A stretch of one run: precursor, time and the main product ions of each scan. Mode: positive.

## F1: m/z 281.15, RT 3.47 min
strong (>30%): 281.150 231.113 263.139
medium (5-30%): 249.124 179.082 117.055 86.097 203.121 264.123 148.076

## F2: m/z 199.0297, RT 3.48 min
strong (>30%): 125.003 158.003 106.992
medium (5-30%): 176.014 97.008
weak (<5%): 78.997

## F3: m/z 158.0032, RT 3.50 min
strong (>30%): 125.002 106.992 97.008
medium (5-30%): 78.997

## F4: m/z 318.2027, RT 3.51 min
strong (>30%): 318.207 219.135 86.097
medium (5-30%): 187.108 159.113 120.081 132.102 173.129 129.102 84.081

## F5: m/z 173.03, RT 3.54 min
strong (>30%): 150.014 122.019
medium (5-30%): 132.004 99.003

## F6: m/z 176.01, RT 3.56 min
strong (>30%): 125.003 106.992
medium (5-30%): 97.008 158.003 176.014 148.019
weak (<5%): 78.997

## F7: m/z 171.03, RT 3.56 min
strong (>30%): 148.019 97.008 130.008 120.024
medium (5-30%): 78.997

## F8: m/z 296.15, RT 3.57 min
strong (>30%): 224.092 178.087 296.152
medium (5-30%): 94.065 164.071 273.019 206.082 132.081 120.081 278.102

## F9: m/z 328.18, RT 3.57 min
strong (>30%): 224.092 296.149 178.087
medium (5-30%): 238.108 94.065 229.155 164.071 264.123 206.082
weak (<5%): 215.140

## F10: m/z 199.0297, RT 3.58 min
strong (>30%): 125.003 158.003 106.992
medium (5-30%): 176.014 97.008

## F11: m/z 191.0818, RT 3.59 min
strong (>30%): 191.082 173.071 147.056
medium (5-30%): 140.030 168.025 145.101 167.978 150.014
weak (<5%): 139.982 131.086

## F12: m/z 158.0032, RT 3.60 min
strong (>30%): 125.002 106.992 97.008
medium (5-30%): 78.997

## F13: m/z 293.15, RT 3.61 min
strong (>30%): 293.150 261.124
medium (5-30%): 275.139 248.129 217.134 86.097 120.081 152.071 247.148 124.076

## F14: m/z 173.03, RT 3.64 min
strong (>30%): 150.014 122.019
medium (5-30%): 132.004 99.003

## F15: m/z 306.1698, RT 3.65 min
strong (>30%): 306.170
medium (5-30%): 274.144 288.160 96.081 256.134 228.139 260.165
weak (<5%): 205.086 86.097 214.087

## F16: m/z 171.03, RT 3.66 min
strong (>30%): 148.019 97.008 130.008 120.024
medium (5-30%): 78.997

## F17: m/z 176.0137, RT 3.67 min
strong (>30%): 125.003 106.992
medium (5-30%): 97.008 158.003 176.014 148.019
weak (<5%): 78.997

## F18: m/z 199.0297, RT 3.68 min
strong (>30%): 125.003 158.003 106.992
medium (5-30%): 176.014 97.008

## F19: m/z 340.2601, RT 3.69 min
strong (>30%): 322.249 340.260 209.165
medium (5-30%): 227.176 96.081 114.091 113.107 226.192

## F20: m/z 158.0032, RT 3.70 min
strong (>30%): 125.002 106.992 97.008
medium (5-30%): 78.997

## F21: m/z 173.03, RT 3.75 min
strong (>30%): 150.014 122.019
medium (5-30%): 132.004 99.003

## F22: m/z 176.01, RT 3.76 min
strong (>30%): 125.003 106.992
medium (5-30%): 97.008 158.003 176.014 148.019 78.997

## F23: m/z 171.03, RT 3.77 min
strong (>30%): 148.019 97.008 130.008 120.024
medium (5-30%): 78.997

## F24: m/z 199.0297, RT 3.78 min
strong (>30%): 125.003 158.003 106.992
medium (5-30%): 176.014 97.008
weak (<5%): 78.997

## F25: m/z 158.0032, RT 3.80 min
strong (>30%): 125.002 106.992 97.008
medium (5-30%): 78.997

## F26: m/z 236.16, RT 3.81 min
strong (>30%): 194.966
medium (5-30%): 218.154 212.979 192.003
weak (<5%): 166.972

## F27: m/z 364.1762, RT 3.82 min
strong (>30%): 364.177
medium (5-30%): 346.166 318.134 120.081 304.155 86.097
weak (<5%): 346.132 318.171 274.145 166.087

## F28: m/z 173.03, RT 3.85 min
strong (>30%): 150.014 122.019
medium (5-30%): 132.004 99.003

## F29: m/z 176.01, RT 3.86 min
strong (>30%): 125.003 106.992
medium (5-30%): 97.008 158.003 176.014 148.019
weak (<5%): 78.997

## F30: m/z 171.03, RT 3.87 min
strong (>30%): 148.019 97.008 130.008 120.024
medium (5-30%): 78.997

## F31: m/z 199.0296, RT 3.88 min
strong (>30%): 125.003 158.003 106.992
medium (5-30%): 176.014 97.008
weak (<5%): 78.997

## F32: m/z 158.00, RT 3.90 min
strong (>30%): 125.002 106.992 97.008
medium (5-30%): 78.997

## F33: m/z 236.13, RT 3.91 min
strong (>30%): 194.966 204.102
medium (5-30%): 236.128 212.979
weak (<5%): 176.107 166.972 192.003

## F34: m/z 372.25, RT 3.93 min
strong (>30%): 210.149 337.212
medium (5-30%): 182.154 228.160 86.097 355.223 354.240 128.071 245.187 111.044

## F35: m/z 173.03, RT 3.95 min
strong (>30%): 150.014 122.019
medium (5-30%): 132.004 99.003

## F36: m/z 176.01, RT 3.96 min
strong (>30%): 125.003 106.992
medium (5-30%): 97.008 158.003 176.014 148.019 78.997

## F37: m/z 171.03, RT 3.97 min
strong (>30%): 148.019 97.008 130.008 120.024
medium (5-30%): 78.997

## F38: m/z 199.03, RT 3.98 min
strong (>30%): 125.003 158.003 106.992
medium (5-30%): 176.014 97.008

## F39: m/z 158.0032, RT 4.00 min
strong (>30%): 125.002 106.992 97.008
medium (5-30%): 78.997

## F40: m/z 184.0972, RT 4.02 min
strong (>30%): 124.076 184.097 138.092
medium (5-30%): 166.086 166.123 110.060

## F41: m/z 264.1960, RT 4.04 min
strong (>30%): 222.962 264.196
medium (5-30%): 240.972 178.972 121.101
weak (<5%): 246.132

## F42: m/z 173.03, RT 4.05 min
strong (>30%): 150.014 122.019
medium (5-30%): 132.004 99.003

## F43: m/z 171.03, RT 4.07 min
strong (>30%): 148.019 97.008 130.008 120.024
medium (5-30%): 78.997

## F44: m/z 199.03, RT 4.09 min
strong (>30%): 125.003 158.003 106.992
medium (5-30%): 176.014 97.008

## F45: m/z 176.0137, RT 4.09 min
strong (>30%): 125.003 106.992
medium (5-30%): 97.008 158.003 176.014 148.019
weak (<5%): 78.997

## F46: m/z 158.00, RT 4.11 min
strong (>30%): 125.002 106.992 97.008
medium (5-30%): 78.997

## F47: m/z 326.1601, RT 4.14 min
strong (>30%): 280.154 326.163 180.102
medium (5-30%): 302.948 95.086 80.050 207.138 308.116 175.112 161.096

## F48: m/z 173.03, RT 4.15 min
strong (>30%): 150.014 122.019
medium (5-30%): 132.004 99.003

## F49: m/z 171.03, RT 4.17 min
strong (>30%): 148.019 97.008 130.008 120.024
medium (5-30%): 78.997

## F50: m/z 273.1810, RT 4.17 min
strong (>30%): 114.092 256.155 224.129 96.081 206.118 129.091 228.160
medium (5-30%): 128.071 178.123 208.955

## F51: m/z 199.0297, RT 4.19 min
strong (>30%): 125.003 158.003 106.992
medium (5-30%): 176.014 97.008
weak (<5%): 78.997

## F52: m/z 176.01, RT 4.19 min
strong (>30%): 125.003 106.992
medium (5-30%): 97.008 158.003 176.014 148.019 78.997

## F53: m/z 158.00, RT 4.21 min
strong (>30%): 125.002 106.992 97.008
medium (5-30%): 78.997

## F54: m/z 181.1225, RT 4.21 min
strong (>30%): 163.112 125.060 181.122 83.049
medium (5-30%): 97.065 95.049 121.101 121.029 107.049 145.101

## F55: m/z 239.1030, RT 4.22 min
strong (>30%): 239.104
medium (5-30%): 161.071 207.078 221.093 179.083 179.106 221.118
weak (<5%): 161.096 180.090 193.100

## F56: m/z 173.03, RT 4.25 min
strong (>30%): 150.014 122.019
medium (5-30%): 132.004 99.003

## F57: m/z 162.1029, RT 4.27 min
strong (>30%): 162.103
medium (5-30%): 139.030 138.034 139.038
weak (<5%): 147.079 84.960 134.060 97.008 120.024 121.019

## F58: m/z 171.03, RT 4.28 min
strong (>30%): 148.019 97.008 130.008 120.024
medium (5-30%): 83.086 78.997
weak (<5%): 107.086

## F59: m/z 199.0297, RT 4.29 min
strong (>30%): 125.002 158.003 106.992
medium (5-30%): 176.013 97.008
weak (<5%): 78.997

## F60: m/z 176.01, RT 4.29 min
strong (>30%): 125.003 106.992
medium (5-30%): 97.008 158.003 176.014 148.019 78.997

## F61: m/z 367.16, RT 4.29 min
strong (>30%): 322.140 367.162
medium (5-30%): 188.082 278.150 162.103

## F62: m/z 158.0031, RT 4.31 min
strong (>30%): 125.002 106.992 97.008
medium (5-30%): 78.997

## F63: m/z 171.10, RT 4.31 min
strong (>30%): 148.019 97.008 130.008 120.024
medium (5-30%): 83.086 78.997
weak (<5%): 107.086

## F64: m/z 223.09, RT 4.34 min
strong (>30%): 178.971
medium (5-30%): 194.966 166.971
weak (<5%): 196.982

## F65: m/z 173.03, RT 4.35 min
strong (>30%): 150.014 122.019
medium (5-30%): 132.004 99.003

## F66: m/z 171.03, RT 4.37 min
strong (>30%): 148.019 97.008 130.008 120.024
medium (5-30%): 78.997

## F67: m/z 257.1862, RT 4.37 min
strong (>30%): 98.097
medium (5-30%): 208.134 240.160 212.165 128.071 100.076 81.070 222.149
weak (<5%): 111.044 225.160

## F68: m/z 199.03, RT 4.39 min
strong (>30%): 125.003 158.003 106.992
medium (5-30%): 176.013 97.008

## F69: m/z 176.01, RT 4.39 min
strong (>30%): 125.003 106.992
medium (5-30%): 97.008 158.003 176.014 148.019 78.997

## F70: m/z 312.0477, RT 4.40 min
strong (>30%): 307.043 289.032
medium (5-30%): 243.081 225.071 197.076 119.086 279.048 289.081 312.048
weak (<5%): 117.055

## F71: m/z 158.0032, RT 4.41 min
strong (>30%): 125.002 106.992 97.008
medium (5-30%): 78.997

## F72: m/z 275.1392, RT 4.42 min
strong (>30%): 257.129 242.105 229.098 275.139 228.090
medium (5-30%): 247.076 212.107 229.135 138.092 239.119

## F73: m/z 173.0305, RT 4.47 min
strong (>30%): 150.014 122.019
medium (5-30%): 132.004 99.003

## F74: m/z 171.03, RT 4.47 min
strong (>30%): 148.019 97.008 130.008 120.024
medium (5-30%): 78.997

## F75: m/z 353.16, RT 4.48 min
strong (>30%): 353.160 289.144 335.113 307.043 335.153 317.139 271.134 243.139
medium (5-30%): 120.081 86.097

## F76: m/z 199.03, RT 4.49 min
strong (>30%): 125.003 158.003 106.992
medium (5-30%): 176.014 97.008

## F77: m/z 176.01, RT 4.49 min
strong (>30%): 125.003 106.992
medium (5-30%): 97.008 158.003 176.014 148.019
weak (<5%): 78.997

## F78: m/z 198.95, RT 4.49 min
strong (>30%): 125.003 106.992 158.003
medium (5-30%): 176.014 97.008
weak (<5%): 78.997

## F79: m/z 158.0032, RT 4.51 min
strong (>30%): 125.002 106.992 97.008
medium (5-30%): 78.997

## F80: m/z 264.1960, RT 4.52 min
strong (>30%): 222.962
medium (5-30%): 240.972 178.972 264.196 119.086
weak (<5%): 235.993 173.006

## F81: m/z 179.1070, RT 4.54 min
strong (>30%): 179.107 133.101
medium (5-30%): 161.097 107.086 105.070 93.070 95.049 119.086 91.054 133.065

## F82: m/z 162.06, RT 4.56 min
strong (>30%): 139.030 138.034 139.038
medium (5-30%): 84.960 97.008 121.019
weak (<5%): 120.024

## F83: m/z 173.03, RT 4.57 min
strong (>30%): 150.014 122.019
medium (5-30%): 132.004 99.003

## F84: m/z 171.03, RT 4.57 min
strong (>30%): 148.019 97.008 130.008 120.024
medium (5-30%): 78.997

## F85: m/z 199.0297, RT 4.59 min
strong (>30%): 125.003 106.992 158.003
medium (5-30%): 176.014 97.008
weak (<5%): 78.997

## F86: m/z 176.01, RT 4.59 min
strong (>30%): 125.003 106.992
medium (5-30%): 97.008 158.003 176.014 148.019 78.997

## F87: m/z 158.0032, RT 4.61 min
strong (>30%): 125.003 106.992 97.008
medium (5-30%): 78.997

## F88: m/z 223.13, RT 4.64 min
strong (>30%): 178.971
medium (5-30%): 194.966 167.071 163.112 166.971 205.122
weak (<5%): 107.086

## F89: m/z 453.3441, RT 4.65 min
strong (>30%): 453.344 435.334
medium (5-30%): 100.112 209.165 210.149 226.192 336.228 182.154 326.280
weak (<5%): 139.087

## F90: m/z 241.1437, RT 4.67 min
strong (>30%): 125.096 167.071 223.133 205.123 222.962 107.086 99.044
medium (5-30%): 139.076 183.102 85.029

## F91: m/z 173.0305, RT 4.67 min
strong (>30%): 150.014 122.019
medium (5-30%): 132.004 99.003

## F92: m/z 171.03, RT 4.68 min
strong (>30%): 148.019 97.008 130.008 120.024
medium (5-30%): 78.997

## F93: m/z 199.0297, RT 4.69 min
strong (>30%): 125.003 158.003 106.992
medium (5-30%): 176.013 97.008

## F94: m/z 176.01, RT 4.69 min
strong (>30%): 125.003 106.992
medium (5-30%): 97.008 158.003 176.014 148.019 78.997

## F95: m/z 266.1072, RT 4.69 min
strong (>30%): 182.050 266.107
medium (5-30%): 248.097 231.070
weak (<5%): 196.962

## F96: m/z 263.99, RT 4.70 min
strong (>30%): 222.962
medium (5-30%): 240.972 178.972

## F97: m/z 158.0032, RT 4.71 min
strong (>30%): 125.002 106.992 97.008
medium (5-30%): 78.997

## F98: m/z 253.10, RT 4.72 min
strong (>30%): 107.047
medium (5-30%): 177.089 224.966 195.100 235.133 222.962 235.097
weak (<5%): 193.085 207.102 147.081

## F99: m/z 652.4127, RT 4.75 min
strong (>30%): 89.060 133.086
medium (5-30%): 177.112 87.044 184.073 86.096 131.071 635.382 104.107
weak (<5%): 129.103

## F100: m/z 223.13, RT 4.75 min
strong (>30%): 178.971
medium (5-30%): 194.966 223.133 163.112 166.971 205.122
weak (<5%): 196.982

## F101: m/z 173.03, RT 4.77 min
strong (>30%): 150.014 122.019
medium (5-30%): 132.004 99.003

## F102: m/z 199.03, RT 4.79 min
strong (>30%): 125.003 158.003 106.992
medium (5-30%): 176.014 97.008
weak (<5%): 78.997

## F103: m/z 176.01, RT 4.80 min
strong (>30%): 125.003 106.992
medium (5-30%): 97.008 158.003 176.014 148.019 78.997

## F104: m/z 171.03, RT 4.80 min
strong (>30%): 148.019 97.008 130.008 120.024
medium (5-30%): 78.997

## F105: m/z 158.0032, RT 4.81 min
strong (>30%): 125.002 106.992 97.008
medium (5-30%): 78.997

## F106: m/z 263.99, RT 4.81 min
strong (>30%): 222.962
medium (5-30%): 240.972 178.971
weak (<5%): 173.006 235.993

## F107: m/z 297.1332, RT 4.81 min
strong (>30%): 297.132 195.066 237.070 176.095 279.123 159.069 107.049 135.044 223.061 158.084

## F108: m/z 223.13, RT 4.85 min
strong (>30%): 178.971
medium (5-30%): 194.966 166.971 163.112
weak (<5%): 196.982 223.133

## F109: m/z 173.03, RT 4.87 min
strong (>30%): 150.014 122.019
medium (5-30%): 132.004 99.003

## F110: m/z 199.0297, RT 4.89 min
strong (>30%): 125.003 158.003 106.992
medium (5-30%): 176.013 97.008
weak (<5%): 78.997

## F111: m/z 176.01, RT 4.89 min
strong (>30%): 125.003 106.992
medium (5-30%): 97.008 158.003 176.014 148.019
weak (<5%): 78.997

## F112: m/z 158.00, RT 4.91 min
strong (>30%): 125.002 106.992 97.008
medium (5-30%): 78.997

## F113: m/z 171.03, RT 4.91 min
strong (>30%): 148.019 97.008 130.008 120.024
medium (5-30%): 78.997

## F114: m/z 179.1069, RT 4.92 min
strong (>30%): 179.107 133.101
medium (5-30%): 161.096 107.086 105.070 93.070 91.054 119.086
weak (<5%): 136.046 121.065

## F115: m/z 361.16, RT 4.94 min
strong (>30%): 361.165 303.120
medium (5-30%): 317.136 259.094
weak (<5%): 343.121 343.160 105.070

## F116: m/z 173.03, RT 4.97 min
strong (>30%): 150.014 122.019
medium (5-30%): 132.004 99.003

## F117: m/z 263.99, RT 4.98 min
strong (>30%): 222.962
medium (5-30%): 240.972 178.972
weak (<5%): 173.006 241.105

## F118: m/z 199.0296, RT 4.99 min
strong (>30%): 125.003 158.003 106.992
medium (5-30%): 176.014 97.008
weak (<5%): 78.997

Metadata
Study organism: Pseudonitzschia
Instrument: Q-Exactive
Study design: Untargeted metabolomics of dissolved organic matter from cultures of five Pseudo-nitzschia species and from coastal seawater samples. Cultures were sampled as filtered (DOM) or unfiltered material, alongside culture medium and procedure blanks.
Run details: material: coastal seawater dissolved organic matter; setting: coastal seawater site; extract: unfiltered
Title: Pseudonitzschia Metabolomes
Tags: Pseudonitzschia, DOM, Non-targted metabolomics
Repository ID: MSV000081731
